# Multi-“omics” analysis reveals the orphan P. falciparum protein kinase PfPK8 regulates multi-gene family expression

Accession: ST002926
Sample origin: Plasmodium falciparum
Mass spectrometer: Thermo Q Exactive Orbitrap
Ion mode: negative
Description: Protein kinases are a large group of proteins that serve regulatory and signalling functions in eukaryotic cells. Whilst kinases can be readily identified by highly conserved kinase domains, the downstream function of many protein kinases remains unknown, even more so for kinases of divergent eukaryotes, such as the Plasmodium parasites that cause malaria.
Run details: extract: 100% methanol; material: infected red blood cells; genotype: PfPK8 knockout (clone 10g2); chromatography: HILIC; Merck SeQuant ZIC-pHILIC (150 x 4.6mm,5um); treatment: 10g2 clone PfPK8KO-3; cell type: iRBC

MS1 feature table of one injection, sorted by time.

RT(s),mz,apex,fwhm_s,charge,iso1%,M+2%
1616,174.924,8.2e4,18,-,-,-
1616,838.600,8.2e4,8,-,-,-
1616,102.963,8.0e4,15,-,-,-
1616,486.752,7.6e4,6,-,-,-
1616,600.730,7.2e4,15,-,-,-
1616,874.556,7.1e4,15,-,-,-
1616,296.824,6.7e4,9,-,-,-
1616,168.952,6.4e4,8,-,-,-
1616,557.706,6.2e4,6,-,-,-
1616,91.040,6.0e4,79,-,-,-
1616,678.640,5.6e4,10,-,-,-
1616,790.510,5.5e4,12,-,-,-
1616,184.908,5.2e4,14,-,-,-
1616,657.664,5.2e4,6,-,-,-
1618,674.642,3.0e5,17,1,25,68
1618,139.976,2.4e5,21,-,-,-
1618,712.599,1.9e5,18,1,27,68
1618,130.975,1.8e5,24,-,-,-
1618,242.895,1.8e5,15,-,-,-
1618,614.640,1.7e5,15,-,-,-
1618,98.949,1.6e5,17,-,-,-
1618,650.597,1.6e5,18,-,-,-
1618,95.985,1.5e5,14,-,-,-
1618,568.652,9.8e4,13,-,-,-
1618,525.707,9.6e4,21,-,-,-
1618,605.688,7.4e4,15,-,-,-
1618,890.466,6.8e4,13,-,-,-
1618,655.666,6.3e4,9,-,-,-
1618,726.621,6.1e4,16,-,-,-
1618,322.821,5.9e4,5,-,-,-
1618,694.620,5.8e4,12,-,-,-
1618,594.664,5.6e4,7,-,-,-
1618,616.638,5.6e4,8,-,-,-
1618,487.751,5.3e4,7,-,-,-
1619,612.642,3.1e5,15,-,-,-
1619,392.784,1.5e5,15,-,-,-
1619,624.665,8.4e4,17,-,-,-
1619,516.683,8.2e4,8,-,-,-
1619,212.942,8.1e4,7,-,-,-
1619,752.554,7.9e4,15,-,-,-
1619,524.708,7.8e4,15,-,-,-
1619,850.511,7.6e4,17,-,-,-
1619,394.782,7.6e4,11,-,-,-
1619,434.736,7.4e4,8,-,-,-
1619,776.598,7.3e4,17,-,-,-
1619,540.728,6.4e4,7,-,-,-
1619,362.861,6.2e4,10,-,-,-
1619,237.865,3.2e5,16,-,-,-
1619,218.914,2.0e5,17,-,-,-
1619,116.974,1.3e5,16,-,-,-
1619,812.556,1.2e5,15,-,-,-
1619,160.972,7.2e4,11,-,-,-
1619,570.652,6.8e4,12,-,-,-
1619,775.599,6.0e4,12,-,-,-
1619,834.538,5.1e4,12,-,-,-
1620,116.949,4.3e5,7,-,-,-
1620,160.935,3.4e5,16,-,-,-
1620,112.977,2.2e5,16,-,-,-
1620,160.967,1.8e5,8,-,-,-
1620,236.881,1.5e5,8,-,-,-
1620,160.927,7.6e4,5,-,-,-
1620,146.953,5.5e4,5,-,-,-
1620,478.727,5.4e4,12,-,-,-
1620,294.852,5.2e4,46,-,-,-
1620,788.511,5.2e4,15,-,-,-
1622,116.951,5.2e5,15,-,-,-
1622,160.961,2.1e5,15,-,-,-
1622,606.686,9.0e4,6,-,-,-
1622,593.665,5.9e4,7,-,-,-
1623,555.708,8.4e4,20,-,-,-
1624,112.973,9.1e4,10,-,-,-
1625,656.666,6.6e4,5,-,-,-
1626,96.960,5.8e4,40,-,-,-
1628,116.971,2.1e5,9,-,-,-
1632,596.666,7.1e4,16,-,-,-
1635,112.994,1.7e5,8,-,-,-
1635,112.979,1.1e5,8,-,-,-
1639,112.977,1.8e5,27,-,-,-
1640,342.825,9.8e4,22,-,-,-
1640,480.737,5.5e4,15,-,-,-
1646,260.880,1.4e5,31,-,-,-
1650,278.878,5.8e4,32,-,-,-
1655,112.992,1.2e5,42,-,-,-
1655,326.851,7.8e4,29,-,-,-
1657,204.913,2.8e5,32,-,-,-
1657,90.971,8.8e4,24,-,-,-
1657,262.904,7.1e4,25,-,-,-
1661,89.024,2.2e5,11,-,-,-
1661,238.888,6.4e4,37,-,-,-
1662,112.997,9.8e4,13,-,-,-
1662,90.971,9.1e4,11,-,-,-
1663,188.939,8.8e4,23,-,-,-
1664,112.979,1.3e5,18,-,-,-
1664,184.968,8.9e4,29,-,-,-
1664,222.913,6.1e4,26,-,-,-
1664,180.958,5.8e4,20,1,15,15
1666,244.906,1.0e5,28,-,-,-
1666,122.968,8.9e4,40,-,-,-
1666,140.966,7.2e4,24,1,17,18
1666,156.943,6.2e4,16,-,-,-
1668,140.978,7.4e4,28,-,-,-
1670,98.967,8.5e4,10,-,-,-
1671,221.082,2.7e5,13,1,14,-
1671,96.970,2.6e5,43,-,-,-
1671,220.147,8.0e4,12,-,-,-
1672,236.106,1.9e5,12,1,15,-
1672,242.176,5.6e4,11,-,-,-
1672,158.127,5.2e4,16,-,-,-
1673,216.981,1.6e5,12,1,14,-
1673,112.997,1.4e5,12,-,-,-
1673,121.041,1.0e5,121,-,-,-
1673,164.021,9.7e4,11,-,-,-
1673,98.025,6.6e4,18,-,-,-
1673,162.940,5.6e4,8,-,-,-
1674,146.966,4.0e5,9,-,-,-
1674,356.172,1.0e5,9,1,18,-
1674,94.993,6.9e4,10,-,-,-
1674,207.139,6.7e4,12,-,-,-
1675,107.987,1.3e5,16,-,-,-
1675,171.984,6.8e4,15,-,-,-
1675,215.165,5.4e4,14,-,-,-
1676,181.072,1.7e5,20,1,6,-
1676,137.024,9.1e4,26,-,-,-
1676,151.040,8.4e4,16,-,-,-
1676,432.246,6.2e4,10,-,-,-
1680,113.036,5.9e4,17,-,-,-
1680,112.994,3.0e5,4,-,-,-
1681,95.980,8.3e4,13,-,-,-
1682,149.082,5.2e4,17,-,-,-
1684,89.024,3.3e5,60,-,-,-
1684,157.087,5.5e4,65,-,-,-
1685,131.091,7.3e4,74,-,-,-
1686,112.976,2.7e5,13,-,-,-
1686,392.299,6.6e4,9,-,-,-
1686,524.860,6.3e4,10,-,-,-
1686,383.230,5.8e4,12,-,-,-
1686,161.046,5.8e4,27,-,-,-
1687,94.993,7.1e4,6,-,-,-
1688,112.979,2.6e5,10,-,-,-
1688,99.045,9.4e4,8,-,-,-
1688,219.175,7.9e4,47,-,-,-
1688,228.124,6.4e4,15,-,-,-
1689,761.479,1.6e5,17,-,-,-
1689,101.061,1.5e5,43,-,-,-
1690,112.977,4.2e5,5,-,-,-
1690,227.178,4.2e5,9,-,-,-
1690,255.204,3.1e5,7,-,-,-
1690,221.155,3.0e5,23,-,-,-
1690,227.232,2.4e5,6,-,-,-
1690,112.972,1.7e5,9,-,-,-
1690,225.137,1.2e5,9,-,-,-
1690,185.105,1.1e5,10,-,-,-
1690,496.326,9.6e4,9,-,-,-
1690,474.314,7.4e4,8,-,-,-
1690,371.219,7.3e4,36,-,-,-
1690,775.472,7.3e4,5,-,-,-
1691,255.255,3.2e5,8,-,-,-
1691,235.121,2.7e5,20,1,12,-
1691,241.192,1.5e5,14,-,-,-
1691,235.170,8.6e4,11,-,-,-
1691,110.008,7.3e4,10,-,-,-
1691,153.092,7.0e4,44,-,-,-
1692,391.298,2.2e5,13,-,-,-
1692,292.192,1.7e5,16,-,-,-
1692,103.015,1.0e5,60,-,-,-
1692,286.177,8.0e4,7,-,-,-
1693,248.080,2.1e5,15,-,-,-
1693,255.188,1.0e5,10,-,-,-
1693,535.311,9.5e4,7,-,-,-
1694,283.240,3.8e5,23,-,-,-
1694,115.040,1.3e5,139,-,-,-
1694,513.411,1.1e5,5,-,-,-
1694,309.219,8.7e4,22,-,-,-
1694,184.134,6.1e4,11,-,-,-
1694,148.953,5.3e4,22,-,-,-
1694,215.012,5.2e4,10,-,-,-
1695,112.979,3.8e5,6,-,-,-
1695,255.210,3.0e5,7,-,-,-
1695,297.218,1.5e5,26,-,-,-
1695,278.148,1.4e5,22,-,-,-
1695,152.018,1.4e5,17,-,-,-
1695,256.167,1.2e5,32,-,-,-
1695,185.112,1.1e5,19,-,-,-
1695,256.264,1.1e5,10,-,-,-
1695,165.041,9.6e4,13,-,-,-
1695,283.298,9.4e4,5,-,-,-
1695,255.135,5.2e4,7,-,-,-
1696,224.166,3.1e5,27,-,-,-
1696,271.166,1.9e5,21,-,-,-
1696,245.150,1.5e5,15,-,-,-
1696,145.123,1.2e5,33,-,-,-
1696,223.145,1.1e5,27,-,-,-
1696,340.224,9.9e4,14,-,-,-
1696,482.831,6.5e4,9,-,-,-
1696,193.051,6.1e4,9,-,-,-
1697,229.156,3.6e5,33,-,-,-
1697,673.482,2.9e5,37,1,37,-
1697,699.482,2.4e5,28,-,-,-
1697,835.535,2.4e5,6,-,-,-
1697,760.514,2.0e5,12,-,-,-
1697,321.218,1.8e5,17,-,-,-
1697,340.203,1.4e5,25,-,-,-
1697,742.502,1.3e5,5,-,-,-
1697,114.990,1.3e5,21,-,-,-
1697,647.465,1.2e5,5,-,-,-
1697,199.145,1.1e5,16,-,-,-
1697,114.056,1.1e5,10,-,-,-
1697,315.229,6.3e4,10,-,-,-
1697,95.954,5.6e4,8,-,-,-
1698,311.235,4.7e5,39,1,16,-
1698,786.529,3.5e5,14,1,47,-
1698,701.513,3.2e5,13,1,68,-
1698,495.324,2.9e5,20,-,-,-
1698,512.346,2.0e5,14,-,-,-
1698,714.508,1.7e5,5,-,-,-
1698,87.618,1.6e5,8,-,-,-
1698,125.072,1.3e5,22,-,-,-
1698,206.155,1.1e5,20,-,-,-
1698,812.543,6.7e4,8,-,-,-
1698,185.082,6.2e4,7,-,-,-
1698,87.730,6.1e4,5,-,-,-
1699,112.994,4.9e5,18,-,-,-
1699,255.197,4.7e5,7,1,10,-
1699,810.529,2.4e5,7,-,-,-
1699,207.150,1.8e5,19,-,-,-
1699,379.752,1.5e5,7,-,-,-
1699,339.229,9.2e4,65,-,-,-
1699,529.324,7.5e4,17,-,-,-
1699,677.348,6.2e4,7,-,-,-
1699,742.538,4.5e5,33,-,-,-
1699,861.549,2.2e5,6,-,-,-
1699,391.293,2.2e5,5,-,-,-
1699,836.540,1.8e5,7,-,-,-
1699,461.251,1.5e5,13,-,-,-
1699,187.098,8.0e4,8,-,-,-
1699,777.455,7.8e4,25,-,-,-
1699,326.245,6.4e4,21,-,-,-
1699,157.087,5.2e4,9,-,-,-
1700,185.155,2.7e5,12,-,-,-
1700,497.335,2.6e5,13,-,-,-
1700,730.540,2.4e5,7,1,46,-
1700,462.246,2.4e5,21,-,-,-
1700,465.308,2.0e5,5,-,-,-
1700,299.234,1.7e5,8,-,-,-
1700,270.252,1.6e5,18,-,-,-
1700,453.306,1.3e5,23,-,-,-
1700,261.138,1.3e5,17,-,-,-
1701,393.769,4.4e5,21,2,54,-
1701,233.155,2.3e5,12,-,-,-
1701,716.467,8.2e4,31,-,-,-
1701,766.537,8.2e4,11,-,-,-
1701,185.129,8.0e4,11,-,-,-
1701,144.067,7.5e4,89,-,-,-
1702,227.245,1.9e5,8,-,-,-
1702,677.617,1.9e5,6,-,-,-
1702,228.228,1.7e5,5,-,-,-
1702,774.530,7.7e4,13,-,-,-
1703,285.271,1.9e5,12,-,-,-
1703,1196.891,1.7e5,12,-,-,-
1703,690.509,1.5e5,6,-,-,-
1703,1168.859,1.5e5,6,-,-,-
1703,1003.690,1.4e5,10,-,-,-
1703,288.157,1.3e5,8,-,-,-
1703,257.151,1.1e5,18,-,-,-
1703,483.319,8.5e4,32,-,-,-
1703,87.618,7.4e4,18,-,-,-
1703,325.165,6.8e4,8,-,-,-
1704,301.238,3.2e5,23,-,-,-
1704,440.333,2.4e5,8,-,-,-
1704,659.349,1.8e5,8,-,-,-
1704,327.180,1.5e5,11,-,-,-
1704,451.831,1.5e5,10,-,-,-
1704,473.282,1.4e5,21,-,-,-
1704,112.972,1.3e5,24,-,-,-
1704,381.203,6.9e4,11,-,-,-
1705,91.022,3.7e5,39,-,-,-
1705,595.419,3.4e5,20,-,-,-
1705,764.510,3.0e5,22,-,-,-
1705,482.331,2.9e5,30,-,-,-
1705,212.835,1.6e5,4,-,-,-
1705,471.319,1.4e5,10,-,-,-
1705,755.492,8.6e4,5,-,-,-
1705,143.071,6.2e4,13,-,-,-
1706,255.269,4.6e5,5,-,-,-
1706,112.976,4.2e5,11,-,-,-
1706,248.080,2.8e5,16,-,-,-
1706,903.667,2.8e5,8,-,-,-
1706,513.249,1.9e5,7,-,-,-
1706,677.376,1.9e5,7,-,-,-
1706,657.419,8.4e4,24,-,-,-
1706,199.180,8.0e4,8,-,-,-
1708,227.164,3.5e5,15,-,-,-
1708,482.831,1.9e5,6,-,-,-
1708,298.156,1.8e5,20,-,-,-
1708,368.227,1.8e5,8,-,-,-
1708,738.509,1.6e5,15,-,-,-
1708,792.550,1.6e5,8,-,-,-
1708,325.213,8.7e4,25,-,-,-
1708,248.973,8.3e4,22,-,-,-
1709,213.012,4.4e5,11,-,-,-
1709,269.212,4.3e5,20,-,-,-
1709,230.155,2.4e5,14,-,-,-
1709,243.196,2.0e5,5,-,-,-
1709,989.673,1.9e5,13,-,-,-
1709,241.181,1.9e5,6,-,-,-
1709,723.502,1.8e5,11,-,-,-
1709,272.231,1.7e5,8,-,-,-
1709,195.150,1.5e5,16,-,-,-
1709,471.262,1.5e5,7,-,-,-
1709,199.161,7.9e4,14,-,-,-
1710,112.994,5.0e5,4,-,-,-
1710,451.395,4.1e5,8,-,-,-
1710,112.979,3.8e5,6,-,-,-
1710,225.185,3.0e5,10,-,-,-
1710,211.145,2.9e5,11,-,-,-
1710,128.035,1.8e5,7,-,-,-
1710,250.145,1.7e5,19,-,-,-
1710,454.338,1.6e5,36,-,-,-
1710,309.174,1.6e5,18,-,-,-
1710,264.160,8.2e4,7,-,-,-
1710,154.087,8.1e4,8,-,-,-
1711,777.520,4.6e5,20,1,51,-
1711,282.252,3.5e5,26,-,-,-
1711,693.492,2.9e5,19,-,-,-
1711,270.182,2.5e5,27,-,-,-
1711,490.306,2.3e5,16,-,-,-
1711,761.484,2.2e5,6,-,-,-
1711,904.667,2.0e5,11,-,-,-
1711,455.324,1.8e5,11,-,-,-
1711,678.561,1.0e5,24,-,-,-
1711,193.051,6.1e4,7,-,-,-
1712,137.941,3.9e5,25,-,-,-
1712,965.665,3.6e5,28,1,60,-
1712,680.506,3.1e5,25,-,-,-
1712,749.489,2.6e5,15,-,-,-
1712,142.124,2.0e5,15,-,-,-
1713,253.217,5.1e5,24,-,-,-
1713,277.217,3.0e5,20,-,-,-
1713,299.259,2.8e5,20,-,-,-
1713,718.483,1.7e5,7,-,-,-
1713,187.098,9.8e4,12,-,-,-
1713,340.224,9.3e4,12,-,-,-
1713,835.534,9.1e4,14,-,-,-
1713,133.066,8.3e4,25,-,-,-
1713,791.543,8.2e4,7,-,-,-
1713,114.941,8.2e4,30,-,-,-
1713,709.488,8.2e4,20,-,-,-
1713,112.833,6.6e4,28,-,-,-
1713,258.242,6.5e4,9,-,-,-
1714,198.059,2.6e5,11,-,-,-
1714,717.480,2.2e5,13,-,-,-
1714,327.229,1.5e5,27,-,-,-
1714,755.494,7.8e4,8,-,-,-
1714,513.831,2.6e5,14,-,-,-
1714,743.545,2.5e5,27,-,-,-
1714,199.146,1.8e5,7,-,-,-
1714,378.265,1.5e5,13,-,-,-
1714,529.324,7.6e4,8,-,-,-
1714,185.129,7.5e4,15,-,-,-
1714,471.319,7.3e4,14,-,-,-
1715,213.186,4.9e5,17,-,-,-
1715,297.243,4.1e5,21,-,-,-
1715,468.327,1.8e5,23,-,-,-
1715,810.530,1.7e5,8,-,-,-
1715,295.228,1.5e5,17,-,-,-
1715,481.333,1.5e5,15,-,-,-
1715,496.307,1.5e5,8,-,-,-
1715,383.231,6.9e4,8,-,-,-
1716,225.137,1.5e5,9,-,-,-
1716,198.186,1.5e5,8,-,-,-
1717,112.977,3.9e5,5,-,-,-
1717,451.262,3.0e5,15,-,-,-
1717,112.992,2.2e5,7,-,-,-
1717,677.375,2.0e5,6,-,-,-
1717,229.171,2.0e5,18,-,-,-
1717,513.248,1.3e5,7,-,-,-
1717,230.210,7.2e4,16,-,-,-
1718,203.869,2.5e5,29,-,-,-
1718,313.164,1.2e5,25,-,-,-
1718,315.254,1.0e5,17,-,-,-
1718,353.200,6.2e4,7,-,-,-
1719,170.155,1.6e5,17,-,-,-
1720,205.867,2.3e5,31,-,-,-
1720,700.482,1.2e5,17,-,-,-
1720,725.495,1.2e5,12,-,-,-
1720,261.137,1.1e5,6,-,-,-
1720,716.474,8.0e4,21,-,-,-
1720,694.497,5.6e4,10,-,-,-
1721,255.269,2.9e5,7,-,-,-
1721,690.508,1.0e5,51,-,-,-
1721,225.186,1.0e5,4,-,-,-
1722,473.311,2.3e5,22,-,-,-
1722,762.483,1.2e5,5,-,-,-
1722,1003.687,8.5e4,9,-,-,-
1723,766.539,1.3e5,31,-,-,-
1723,401.256,8.4e4,9,-,-,-
1723,325.213,6.7e4,7,-,-,-
1724,227.220,4.6e5,4,-,-,-
1724,125.900,3.7e5,46,-,-,-
1724,214.833,2.8e5,9,-,-,-
